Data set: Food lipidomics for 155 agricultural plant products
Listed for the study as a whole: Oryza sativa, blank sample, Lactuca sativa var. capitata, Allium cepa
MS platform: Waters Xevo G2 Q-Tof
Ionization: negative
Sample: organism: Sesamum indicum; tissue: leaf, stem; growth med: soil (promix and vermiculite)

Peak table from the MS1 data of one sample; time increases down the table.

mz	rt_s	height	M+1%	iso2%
691.447	396	1.2e2	-	-
706.486	396	3.7e2	-	-
1060.792	396	3.5e2	-	-
788.669	396	3.4e2	-	-
724.684	396	3.1e2	-	-
779.696	396	1.6e2	-	-
134.899	396	1.5e2	-	-
732.651	397	6.2e2	-	-
758.664	397	6.1e2	-	-
736.690	397	5.9e2	-	-
1059.766	397	4.2e2	-	-
191.023	397	2.8e2	-	-
897.669	397	2.5e2	-	-
137.012	397	2.3e2	-	-
159.980	397	1.4e2	-	-
982.748	397	4.7e2	-	-
617.544	397	4.6e2	-	-
905.700	397	4.3e2	-	-
771.696	397	3.7e2	-	-
1445.956	397	3.2e2	-	-
981.760	397	2.6e2	-	-
784.692	398	2.1e2	-	-
157.932	398	1.9e2	-	-
834.662	398	1.4e2	-	-
219.848	398	5.5e2	-	-
299.203	399	6.0e2	-	-
800.691	399	4.3e2	-	-
890.705	399	3.2e2	-	-
819.551	399	2.5e2	-	-
938.538	399	2.2e2	-	-
693.450	400	3.4e2	-	-
485.286	400	3.2e2	-	-
136.048	400	2.7e2	-	-
890.719	400	2.5e2	-	-
144.921	400	2.3e2	-	-
897.693	400	2.2e2	-	-
195.812	400	6.2e2	-	-
774.664	400	4.6e2	-	-
930.705	400	3.0e2	-	-
162.839	400	1.4e2	-	-
772.662	400	6.9e2	-	-
1443.928	400	4.9e2	-	-
1420.935	400	4.8e2	-	-
144.882	400	3.7e2	-	-
801.700	400	3.0e2	-	-
124.054	400	1.4e2	-	-
904.696	401	6.2e2	-	-
669.464	401	3.7e2	-	-
800.549	401	1.8e2	-	-
1445.934	401	5.5e2	-	-
199.807	401	2.4e2	-	-
1008.802	401	2.3e2	-	-
299.207	401	5.2e2	-	-
695.473	401	5.2e2	-	-
1086.810	401	2.5e2	-	-
906.692	401	1.9e2	-	-
453.456	401	2.4e2	-	-
1102.761	401	2.0e2	-	-
673.468	401	1.9e2	-	-
740.686	402	2.6e2	-	-
691.447	402	2.1e2	-	-
783.699	402	5.3e2	-	-
144.879	402	4.8e2	-	-
1419.942	402	4.1e2	-	-
903.682	402	4.1e2	-	-
1085.790	402	3.6e2	-	-
1420.966	402	3.2e2	-	-
916.713	402	3.1e2	79	-
881.702	402	2.7e2	-	-
123.054	402	1.5e2	-	-
133.036	402	1.4e2	-	-
932.684	402	1.1e2	-	-
1443.935	403	4.1e2	-	-
930.719	403	3.8e2	62	-
938.525	403	3.3e2	-	-
322.717	403	2.1e2	-	-
1444.969	403	2.0e2	-	-
191.019	403	4.0e2	-	-
1421.924	403	1.8e2	-	-
142.882	403	1.7e2	-	-
915.721	403	4.8e2	-	-
765.618	403	2.4e2	-	-
107.026	403	1.7e2	-	-
1087.807	403	1.5e2	-	-
115.923	404	1.3e2	-	-
882.701	404	1.8e2	-	-
101.929	404	1.2e2	-	-
880.688	404	4.4e2	-	-
197.807	404	3.9e2	-	-
1448.952	404	3.5e2	-	-
1468.933	404	2.8e2	-	-
320.718	404	2.1e2	-	-
1467.955	404	2.0e2	-	-
856.678	404	1.6e2	-	-
191.023	404	2.6e2	-	-
139.006	404	2.2e2	-	-
916.702	404	2.2e2	-	-
109.038	405	3.8e2	-	-
848.604	405	3.0e2	-	-
766.628	405	2.1e2	-	-
